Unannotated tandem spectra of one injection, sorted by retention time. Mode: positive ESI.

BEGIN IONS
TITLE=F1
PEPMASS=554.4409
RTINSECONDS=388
112.046 448
123.119 552
128.109 437
136.009 677
149.102 458
183.025 489
234.948 697
281.054 468
283.255 884
295.935 458
309.205 479
314.170 437
315.802 468
340.308 999
341.338 677
358.848 541
393.778 489
413.992 458
429.294 427
448.242 427
465.252 552
519.798 437
END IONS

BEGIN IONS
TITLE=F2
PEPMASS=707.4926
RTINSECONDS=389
107.964 25
133.983 27
239.756 25
246.925 27
272.843 29
281.896 25
300.921 25
309.205 26
311.930 26
357.137 31
441.148 32
443.186 24
505.301 37
510.748 23
525.315 25
528.986 27
529.060 24
613.443 29
664.572 26
704.172 26
704.532 23
707.486 999
END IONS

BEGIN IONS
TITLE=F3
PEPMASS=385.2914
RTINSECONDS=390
107.085 473
113.133 430
132.086 451
133.058 451
179.085 537
184.888 505
205.030 505
208.085 440
217.154 462
227.124 569
252.248 677
256.104 634
289.123 376
294.017 408
302.826 462
309.198 440
310.203 494
313.261 462
314.106 376
326.197 440
345.228 483
385.286 999
END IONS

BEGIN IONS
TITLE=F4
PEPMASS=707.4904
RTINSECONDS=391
150.053 121
184.890 153
262.092 121
334.834 132
335.938 167
340.081 121
368.343 128
394.374 128
409.662 171
419.176 132
424.199 135
469.068 181
475.951 132
478.760 178
545.748 135
566.721 132
568.471 132
599.283 195
627.937 178
654.828 135
701.428 139
707.491 999
END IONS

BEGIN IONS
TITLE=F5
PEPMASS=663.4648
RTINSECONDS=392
106.970 40
142.061 49
145.102 54
198.906 51
216.193 42
217.043 42
308.110 40
310.203 48
310.231 51
355.124 52
356.089 41
377.165 111
378.245 45
407.959 47
419.200 47
479.087 50
547.885 46
552.806 45
602.543 50
614.109 46
645.475 44
663.460 999
END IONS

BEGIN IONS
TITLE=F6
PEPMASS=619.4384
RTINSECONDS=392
192.093 19
193.096 19
268.886 18
270.170 21
302.109 25
308.288 22
310.198 22
347.039 21
375.189 22
399.748 19
431.209 21
437.244 52
438.239 32
439.245 22
439.653 24
458.515 22
465.699 20
551.151 20
573.904 21
616.374 20
617.195 23
619.438 999
END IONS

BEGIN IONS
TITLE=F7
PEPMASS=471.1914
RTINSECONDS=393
123.119 536
161.059 547
231.081 484
278.182 463
278.983 452
283.120 431
287.184 558
298.825 410
311.280 904
312.287 999
323.213 536
328.320 442
330.047 442
354.236 400
368.334 463
368.359 599
370.347 452
372.799 610
411.804 431
414.272 442
423.330 431
468.449 862
END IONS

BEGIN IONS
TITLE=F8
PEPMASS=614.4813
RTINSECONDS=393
145.049 617
200.876 852
215.071 588
229.138 617
258.966 632
306.244 602
309.191 999
311.302 749
331.050 588
333.742 793
364.989 602
368.345 896
370.336 720
381.932 588
395.252 617
417.983 617
427.950 646
434.808 749
482.719 676
507.366 632
612.408 779
612.472 661
END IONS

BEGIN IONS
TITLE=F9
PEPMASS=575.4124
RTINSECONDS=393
227.037 34
228.040 28
245.014 28
288.910 28
290.004 35
303.062 29
310.210 34
311.270 28
312.866 28
342.103 34
350.839 28
365.868 39
393.213 40
401.776 28
405.920 29
421.094 28
455.689 29
507.528 35
510.982 33
563.334 36
573.156 35
575.411 999
END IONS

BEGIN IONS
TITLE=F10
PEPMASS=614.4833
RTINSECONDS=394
133.082 999
175.930 403
193.138 315
199.021 359
216.126 491
229.742 526
255.076 307
265.168 315
301.147 333
326.963 324
329.255 342
333.223 333
346.231 359
357.375 350
414.880 298
434.805 342
472.078 350
474.893 342
490.164 333
498.373 333
539.309 333
563.953 350
END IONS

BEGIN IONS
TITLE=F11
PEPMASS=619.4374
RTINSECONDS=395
231.161 150
244.143 143
261.058 218
262.930 139
281.218 165
309.194 315
341.054 199
355.207 128
362.154 128
411.069 128
437.231 203
451.239 135
509.426 143
555.120 131
570.699 169
576.477 143
581.510 128
586.518 128
599.546 139
615.895 203
616.387 222
619.435 999
END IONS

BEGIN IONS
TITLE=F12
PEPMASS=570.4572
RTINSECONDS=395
95.101 856
124.121 614
133.083 714
171.090 585
184.177 728
184.888 999
185.077 785
206.778 685
243.093 657
283.236 728
307.761 799
311.301 828
342.232 642
350.805 571
353.218 742
354.334 628
369.347 571
370.370 657
372.234 685
403.242 585
435.311 585
491.937 699
END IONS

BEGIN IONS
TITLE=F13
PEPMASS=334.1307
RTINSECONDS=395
120.046 480
123.086 423
141.064 432
162.119 375
163.079 375
167.081 384
168.073 403
168.925 375
174.026 461
177.114 413
182.100 471
185.088 413
214.091 423
239.100 624
253.135 461
263.104 403
266.127 999
275.077 663
281.155 653
281.184 461
303.159 500
332.328 528
END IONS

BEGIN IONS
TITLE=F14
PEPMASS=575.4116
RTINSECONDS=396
162.941 61
200.991 67
216.920 63
225.104 69
235.906 66
281.161 55
281.208 90
283.204 79
289.878 60
305.238 55
309.215 97
314.798 55
315.240 72
341.251 61
374.947 63
375.182 64
393.205 55
394.216 102
501.327 64
510.307 61
517.472 63
575.410 999
END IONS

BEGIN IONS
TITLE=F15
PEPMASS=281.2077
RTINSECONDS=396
90.901 352
124.106 304
149.020 999
150.034 328
154.898 296
161.110 296
185.920 256
201.048 344
224.105 200
224.131 312
225.008 312
279.155 296
279.192 360
END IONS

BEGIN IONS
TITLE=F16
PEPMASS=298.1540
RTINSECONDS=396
107.048 268
107.085 257
119.082 508
122.070 307
123.053 257
129.073 296
135.121 262
136.052 262
147.084 279
148.114 352
154.066 301
159.115 273
168.083 257
186.093 290
196.081 257
197.122 273
199.060 999
214.091 296
227.181 363
239.078 268
242.091 854
268.108 312
END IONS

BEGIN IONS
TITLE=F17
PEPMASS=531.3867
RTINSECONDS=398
134.991 58
149.133 62
165.126 63
165.894 62
185.131 55
207.259 55
219.044 56
243.115 55
246.084 72
302.792 75
319.299 76
335.228 58
370.853 80
385.097 63
400.011 62
430.759 65
441.119 68
488.474 56
493.294 62
494.497 66
528.625 71
531.383 999
END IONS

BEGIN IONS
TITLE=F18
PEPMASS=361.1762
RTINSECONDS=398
94.079 138
106.074 246
133.064 999
165.101 369
189.128 500
200.135 94
202.150 130
202.892 224
241.129 253
246.181 261
252.173 174
256.219 275
266.749 268
290.167 195
296.110 217
301.131 232
305.249 232
334.125 239
355.301 362
359.244 217
END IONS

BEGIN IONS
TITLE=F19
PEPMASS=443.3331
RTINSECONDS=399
107.036 26
122.094 29
138.131 32
184.150 26
253.204 36
258.812 26
261.125 33
270.206 27
285.355 34
294.919 26
295.692 28
304.164 30
312.214 28
315.908 27
324.868 30
334.663 27
361.927 31
384.035 35
397.987 26
412.879 34
433.353 28
443.331 999
END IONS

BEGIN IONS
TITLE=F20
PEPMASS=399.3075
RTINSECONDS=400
100.075 78
107.087 54
116.103 58
123.079 70
124.990 63
196.108 62
220.848 49
242.156 55
254.110 57
268.204 52
300.061 66
319.281 49
332.097 66
339.164 45
356.299 81
358.146 68
361.192 54
379.268 75
384.320 50
392.207 57
396.368 79
399.306 999
END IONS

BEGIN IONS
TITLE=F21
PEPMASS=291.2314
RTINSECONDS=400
59.977 186
81.977 257
95.054 257
105.074 197
107.071 279
120.064 175
149.116 207
161.097 224
168.031 235
171.090 186
179.104 999
180.116 382
183.073 186
193.013 186
197.099 186
205.098 257
210.088 306
218.123 213
224.939 202
242.150 218
249.182 202
275.258 317
END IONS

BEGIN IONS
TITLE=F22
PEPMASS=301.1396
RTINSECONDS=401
121.093 382
144.099 401
154.019 372
175.900 333
183.089 529
187.124 333
198.126 382
204.181 245
212.235 401
228.190 382
243.155 157
243.248 225
243.276 186
243.304 225
258.236 245
273.159 372
299.208 999
END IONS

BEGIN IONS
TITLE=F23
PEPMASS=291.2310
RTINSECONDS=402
63.024 268
71.092 432
95.048 291
105.066 246
107.071 350
107.124 104
108.076 343
137.097 313
158.062 231
161.090 306
162.097 619
179.105 999
180.113 209
193.058 320
197.114 320
233.112 246
238.891 239
249.177 693
260.226 336
263.156 276
272.886 104
289.170 336
END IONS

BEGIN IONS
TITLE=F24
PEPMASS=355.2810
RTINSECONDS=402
101.039 283
119.082 275
123.081 341
132.118 358
138.902 350
169.096 225
173.076 500
210.129 258
219.103 333
245.152 358
249.087 200
269.043 225
278.840 283
279.186 416
282.117 241
303.180 158
314.213 308
319.136 408
320.784 383
353.162 191
353.297 341
355.280 999
END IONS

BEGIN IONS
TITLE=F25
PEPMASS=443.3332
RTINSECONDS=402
121.093 392
122.094 401
175.007 321
180.966 321
184.152 277
217.034 277
261.223 392
272.212 446
274.803 419
285.231 277
297.125 410
300.334 321
301.277 401
341.228 357
342.155 375
357.191 303
359.244 392
383.369 285
396.222 330
411.255 312
425.393 285
443.334 999
END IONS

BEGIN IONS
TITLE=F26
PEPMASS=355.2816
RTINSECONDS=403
95.027 190
111.081 223
126.893 167
133.093 214
138.022 228
143.042 246
154.064 144
157.105 130
158.107 172
178.069 135
180.091 223
186.062 163
186.127 228
200.149 190
216.855 158
255.139 237
299.314 177
317.031 177
327.165 139
347.288 149
353.287 223
355.285 999
END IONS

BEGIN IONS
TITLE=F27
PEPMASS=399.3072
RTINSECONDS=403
107.964 312
124.093 273
133.095 289
140.974 359
149.056 281
186.116 273
223.105 297
231.198 429
233.072 382
236.102 343
242.110 367
246.212 258
264.029 273
269.206 328
342.228 226
355.117 258
357.194 265
359.149 258
382.099 328
387.946 382
397.336 359
399.305 999
END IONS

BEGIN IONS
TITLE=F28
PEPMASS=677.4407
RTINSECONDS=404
107.960 307
123.121 300
125.092 286
132.985 314
149.022 342
168.897 259
184.882 517
194.215 300
250.173 307
274.892 384
346.772 314
353.181 259
366.657 412
368.355 307
386.164 286
400.274 307
403.266 321
456.782 321
466.778 259
567.296 300
568.344 307
677.443 999
END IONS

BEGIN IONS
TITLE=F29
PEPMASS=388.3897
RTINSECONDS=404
100.105 775
146.857 758
149.031 793
150.090 775
171.114 913
187.138 620
194.135 724
197.111 706
198.188 500
211.085 775
218.909 775
230.209 551
237.125 999
251.876 620
285.016 844
286.153 517
296.327 741
300.093 534
307.297 655
309.201 672
315.117 689
329.182 741
END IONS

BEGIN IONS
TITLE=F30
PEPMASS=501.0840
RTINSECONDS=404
100.945 868
125.046 447
153.011 473
177.115 631
184.891 526
186.989 710
190.964 421
200.140 447
212.914 513
222.098 539
237.061 473
247.150 539
269.141 486
284.831 421
337.232 539
377.093 855
397.182 447
399.725 408
410.126 552
433.188 999
439.178 513
494.302 486
END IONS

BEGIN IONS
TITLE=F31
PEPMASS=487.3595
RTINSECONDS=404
125.141 64
134.167 79
152.074 67
168.096 60
185.118 64
189.153 64
198.048 73
204.996 67
213.166 60
280.888 57
283.164 92
304.922 71
307.021 65
356.811 60
359.236 77
360.248 70
382.878 64
398.873 65
412.742 67
471.308 77
485.399 60
487.362 999
END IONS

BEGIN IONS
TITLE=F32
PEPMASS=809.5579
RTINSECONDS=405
114.901 427
127.086 290
129.983 427
224.943 366
257.188 328
288.933 343
296.898 374
301.214 290
338.117 290
385.163 297
407.156 336
418.919 297
437.845 366
448.137 336
489.209 389
511.792 359
550.086 328
587.024 313
602.362 297
619.839 305
629.375 297
809.553 999
END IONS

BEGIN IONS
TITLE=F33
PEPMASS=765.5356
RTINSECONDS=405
150.925 73
198.188 69
248.087 97
262.182 67
305.156 89
311.252 108
337.089 81
360.191 95
363.299 83
407.783 65
427.288 83
443.778 89
457.135 79
500.740 87
532.958 75
561.366 83
574.834 83
575.794 97
696.546 73
755.408 69
763.499 81
765.528 999
END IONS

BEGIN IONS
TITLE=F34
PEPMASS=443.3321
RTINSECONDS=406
131.089 107
156.027 98
158.100 126
163.091 98
177.167 128
184.882 103
204.181 114
217.054 135
227.034 93
242.950 126
251.847 107
271.205 100
277.091 121
292.824 98
302.840 91
328.318 112
340.312 110
368.928 105
385.112 107
418.036 105
431.213 96
443.332 999
END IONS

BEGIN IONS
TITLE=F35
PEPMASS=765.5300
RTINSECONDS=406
129.986 63
202.119 71
202.921 65
220.925 71
232.140 62
245.102 71
278.201 63
320.225 55
345.184 74
393.268 79
408.865 65
434.754 81
495.861 100
529.485 65
560.249 55
561.083 74
667.644 60
725.989 58
742.672 58
743.865 60
763.504 70
765.530 999
END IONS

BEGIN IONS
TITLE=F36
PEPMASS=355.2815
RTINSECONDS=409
101.949 793
123.112 619
133.059 840
134.068 999
140.103 714
146.072 920
148.121 634
177.024 619
201.068 666
230.197 555
233.102 682
251.187 523
266.145 555
267.146 761
270.199 666
285.005 619
294.225 555
296.157 682
303.184 571
309.205 555
328.177 539
335.184 809
END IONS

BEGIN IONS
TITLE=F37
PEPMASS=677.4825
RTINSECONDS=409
142.125 38
215.161 29
257.967 34
299.234 34
319.794 37
322.308 26
343.802 27
374.954 26
381.201 26
436.333 32
439.227 35
444.747 32
482.268 41
488.574 29
495.276 35
575.428 34
635.521 30
635.662 31
651.151 30
662.588 39
669.528 35
677.479 999
END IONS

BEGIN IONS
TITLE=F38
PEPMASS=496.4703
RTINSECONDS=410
101.057 291
102.086 251
109.103 268
130.063 263
133.072 308
135.105 228
145.097 245
213.852 297
227.154 223
261.071 360
305.673 240
333.804 240
339.322 565
340.323 599
356.339 285
357.348 257
368.366 257
390.191 245
396.377 999
396.428 251
397.385 462
496.472 331
END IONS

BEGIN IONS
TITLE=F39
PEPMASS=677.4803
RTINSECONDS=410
184.883 43
201.938 32
209.857 38
219.180 36
290.859 47
314.142 35
319.758 34
351.801 37
393.225 33
399.251 36
437.169 38
473.575 45
475.248 31
479.763 37
481.253 41
495.232 33
538.842 32
553.429 35
592.913 42
668.447 34
675.055 33
677.480 999
END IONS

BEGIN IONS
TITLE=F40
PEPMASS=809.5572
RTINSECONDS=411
190.978 157
203.136 157
227.800 200
236.990 185
250.173 171
254.152 219
283.258 157
301.871 181
321.765 205
335.815 157
348.282 166
357.134 205
418.728 200
483.205 181
495.763 185
537.812 181
557.214 152
565.784 152
568.438 152
587.584 171
733.285 147
809.564 999
END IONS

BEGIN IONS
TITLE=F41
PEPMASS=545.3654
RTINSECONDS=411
109.103 206
115.951 236
170.089 261
185.118 196
191.052 181
200.135 191
214.010 196
219.183 206
239.152 186
342.913 171
344.847 266
353.891 216
382.772 211
387.232 171
392.246 201
426.720 171
445.146 236
500.339 171
507.299 206
542.566 211
543.408 196
545.369 999
END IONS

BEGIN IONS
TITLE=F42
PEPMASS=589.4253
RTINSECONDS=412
99.080 47
116.076 43
238.820 44
243.102 39
269.085 53
270.972 47
284.804 45
303.145 42
308.967 39
338.809 44
347.262 45
368.263 45
393.199 78
395.046 47
395.822 46
400.692 48
431.131 38
459.188 47
487.326 39
566.357 53
586.518 44
589.426 999
END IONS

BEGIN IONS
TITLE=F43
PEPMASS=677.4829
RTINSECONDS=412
157.050 328
199.125 303
209.111 410
255.124 352
295.891 377
302.795 377
308.900 401
316.868 279
319.306 303
327.057 287
345.842 459
373.237 311
379.132 393
393.987 303
407.301 336
459.747 336
478.116 319
481.268 311
491.130 311
574.481 303
631.464 319
677.479 999
END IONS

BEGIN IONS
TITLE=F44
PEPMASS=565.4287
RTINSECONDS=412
158.132 391
158.959 815
191.030 423
261.844 445
270.956 402
277.827 380
285.819 413
291.358 380
295.268 402
309.191 423
330.887 630
357.179 467
391.187 380
429.141 576
475.339 478
504.331 576
525.431 456
549.335 543
562.437 402
563.372 999
563.477 402
565.430 391
END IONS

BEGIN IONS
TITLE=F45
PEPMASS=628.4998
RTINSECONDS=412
78.901 579
133.082 999
165.016 736
177.109 561
180.134 999
199.091 789
296.919 631
307.887 526
311.277 473
341.356 543
357.345 683
403.242 683
427.271 631
437.232 561
495.701 631
509.656 543
544.053 614
576.128 526
600.790 631
611.320 596
619.868 806
626.336 789
END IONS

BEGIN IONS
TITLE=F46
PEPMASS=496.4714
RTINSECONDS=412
158.962 229
169.941 222
187.144 250
218.188 229
275.206 319
278.079 243
305.169 284
310.214 284
311.189 291
323.227 236
329.314 222
333.873 298
339.322 527
340.331 305
341.242 264
356.341 291
365.179 284
396.376 999
397.383 222
400.772 222
431.230 270
437.269 395
END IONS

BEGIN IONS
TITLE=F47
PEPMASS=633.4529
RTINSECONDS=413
135.001 94
143.097 133
184.884 104
218.850 97
223.750 133
226.947 89
227.136 91
269.216 91
286.900 112
301.131 102
355.984 125
357.205 99
360.924 110
372.227 99
372.334 117
386.860 104
387.091 94
463.241 91
577.361 117
592.428 102
626.517 125
633.451 999
END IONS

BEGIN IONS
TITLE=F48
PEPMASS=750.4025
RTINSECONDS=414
131.070 330
155.059 330
198.962 370
240.950 395
264.935 419
300.227 370
327.874 362
335.184 387
360.240 362
368.328 379
401.804 387
413.265 403
485.267 516
489.183 427
631.427 612
663.430 660
664.465 346
708.389 338
709.381 999
710.378 362
711.377 637
712.403 540
END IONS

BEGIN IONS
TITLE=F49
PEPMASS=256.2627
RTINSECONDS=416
102.108 303
102.894 348
103.007 303
115.947 294
120.086 357
121.067 535
142.011 348
142.063 268
154.813 401
156.073 500
168.078 294
171.108 562
172.081 330
184.111 437
185.926 268
186.135 339
198.121 437
200.106 437
200.194 330
224.140 303
225.104 473
256.259 999
END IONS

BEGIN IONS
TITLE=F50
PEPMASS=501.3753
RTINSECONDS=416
117.923 41
147.094 36
199.105 32
211.044 33
226.156 41
237.180 37
247.172 32
262.898 33
302.151 34
305.182 46
312.197 35
319.281 34
342.309 40
400.871 36
434.837 33
439.015 35
444.470 35
454.852 32
458.037 41
464.883 36
498.959 36
501.374 999
END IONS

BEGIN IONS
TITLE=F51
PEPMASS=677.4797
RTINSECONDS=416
142.115 77
159.067 93
169.081 68
198.990 90
226.174 73
243.204 88
257.929 71
281.966 70
322.154 73
355.995 70
383.138 75
436.695 73
444.377 81
468.331 82
471.675 77
498.395 70
511.243 90
546.311 93
604.283 119
675.462 77
675.955 73
677.478 999
END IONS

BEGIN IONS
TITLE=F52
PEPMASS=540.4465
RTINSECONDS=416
118.063 422
133.081 999
143.014 466
177.116 588
182.231 477
195.126 444
199.100 511
208.921 444
221.135 389
224.063 377
236.867 400
266.151 455
288.781 411
292.906 488
301.138 411
313.289 422
325.030 677
349.208 455
369.360 655
395.462 444
537.411 455
538.353 455
END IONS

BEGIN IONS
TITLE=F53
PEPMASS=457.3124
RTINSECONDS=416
133.021 874
158.002 802
189.158 660
193.248 731
209.054 713
214.158 696
225.044 660
255.060 731
256.066 874
256.152 892
264.135 660
283.137 731
290.251 678
301.128 910
329.169 874
340.353 910
370.321 767
387.127 696
411.267 767
419.261 999
438.406 802
455.310 749
END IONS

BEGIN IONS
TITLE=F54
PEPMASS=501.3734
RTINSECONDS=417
95.085 39
149.056 27
150.974 31
151.134 26
160.113 35
184.891 49
191.099 42
232.948 26
233.136 32
244.109 27
253.816 39
305.159 65
333.212 42
355.271 38
369.900 30
381.240 27
410.831 27
433.701 40
434.842 28
454.887 29
499.392 35
501.374 999
END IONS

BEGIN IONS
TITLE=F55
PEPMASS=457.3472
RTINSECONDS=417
95.089 66
108.080 67
129.945 64
132.084 73
165.085 64
175.144 56
179.067 61
214.019 60
222.255 75
244.096 63
255.070 53
284.865 64
285.177 59
287.275 57
306.140 57
308.995 78
313.229 54
355.706 57
367.748 56
377.201 60
407.956 64
457.348 999
END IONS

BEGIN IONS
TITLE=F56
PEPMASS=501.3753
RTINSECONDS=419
134.022 92
154.020 86
172.956 79
173.121 77
191.187 67
229.193 67
240.922 99
305.148 70
306.216 76
309.194 74
353.727 76
359.364 76
369.249 68
373.299 67
384.706 74
391.671 72
403.170 72
413.255 85
426.288 67
436.899 74
499.404 74
501.377 999
END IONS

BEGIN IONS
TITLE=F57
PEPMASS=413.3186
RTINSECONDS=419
140.955 104
203.133 92
217.116 77
219.027 65
226.267 90
229.959 102
231.764 126
244.040 69
258.150 77
269.059 73
274.206 80
284.122 71
296.003 80
313.338 100
340.210 92
349.048 94
349.081 100
367.362 82
368.164 80
373.168 100
411.404 106
413.321 999
END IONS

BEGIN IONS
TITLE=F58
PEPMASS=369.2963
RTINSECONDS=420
132.978 341
139.139 401
139.156 188
147.079 299
183.092 239
208.108 393
217.046 239
222.128 410
232.131 478
232.158 222
252.169 341
255.140 307
260.152 367
269.085 307
312.134 120
325.162 495
335.151 350
336.293 85
353.251 478
356.288 341
369.295 999
END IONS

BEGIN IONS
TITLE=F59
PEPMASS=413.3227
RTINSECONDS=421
109.101 107
121.021 80
140.979 84
155.086 75
174.134 96
177.162 111
245.011 73
270.989 84
272.140 90
299.214 86
306.889 80
312.673 86
313.158 71
313.194 69
326.772 71
326.816 71
334.030 90
367.866 84
368.217 67
395.846 75
408.974 90
413.320 999
END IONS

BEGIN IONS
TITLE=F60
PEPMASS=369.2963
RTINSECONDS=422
104.970 157
120.040 142
136.071 218
173.080 145
200.098 195
226.118 172
255.086 92
258.172 122
274.833 77
277.774 84
281.174 149
299.190 100
301.052 195
308.988 161
326.222 149
327.208 107
351.152 157
367.137 119
369.294 999
END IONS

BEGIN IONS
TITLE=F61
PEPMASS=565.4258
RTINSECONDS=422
116.138 358
117.084 320
169.102 291
171.898 455
233.857 268
281.064 440
290.112 380
303.877 298
309.198 298
323.191 268
377.263 291
381.178 276
477.293 276
485.404 291
497.289 320
522.384 320
523.416 328
527.418 350
541.419 313
562.376 380
563.387 999
565.424 261
END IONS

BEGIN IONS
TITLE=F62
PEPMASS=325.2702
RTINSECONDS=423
110.976 543
135.079 398
149.126 291
156.888 291
158.102 456
171.098 407
180.952 601
185.119 999
188.120 398
208.097 330
211.122 495
212.110 427
212.142 417
213.876 378
214.109 427
223.134 359
226.159 417
238.110 456
252.144 427
265.126 301
283.197 446
323.168 330
END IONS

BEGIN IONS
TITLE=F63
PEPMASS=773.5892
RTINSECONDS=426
54.041 203
171.066 195
180.821 211
203.140 199
210.099 178
219.174 999
221.188 261
226.950 199
248.820 187
268.814 236
304.195 178
306.181 187
313.183 224
349.248 203
485.776 199
495.306 195
509.340 182
513.698 203
614.646 220
769.670 195
771.599 187
773.586 796
END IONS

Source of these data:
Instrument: maXis
Preparation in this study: Stock compounds (10 mM DMSO) pooled per row into methanol, diluted to 10 µM; Kinetex C18 column, 7 min water-acetonitrile gradient with 0.1% formic acid; Bruker maXis qTOF, positive ESI, data-dependent MS/MS.
Dose: 10 µM
Run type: standard
Extract: methanol
Data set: NIH Pharmacologically Active Library
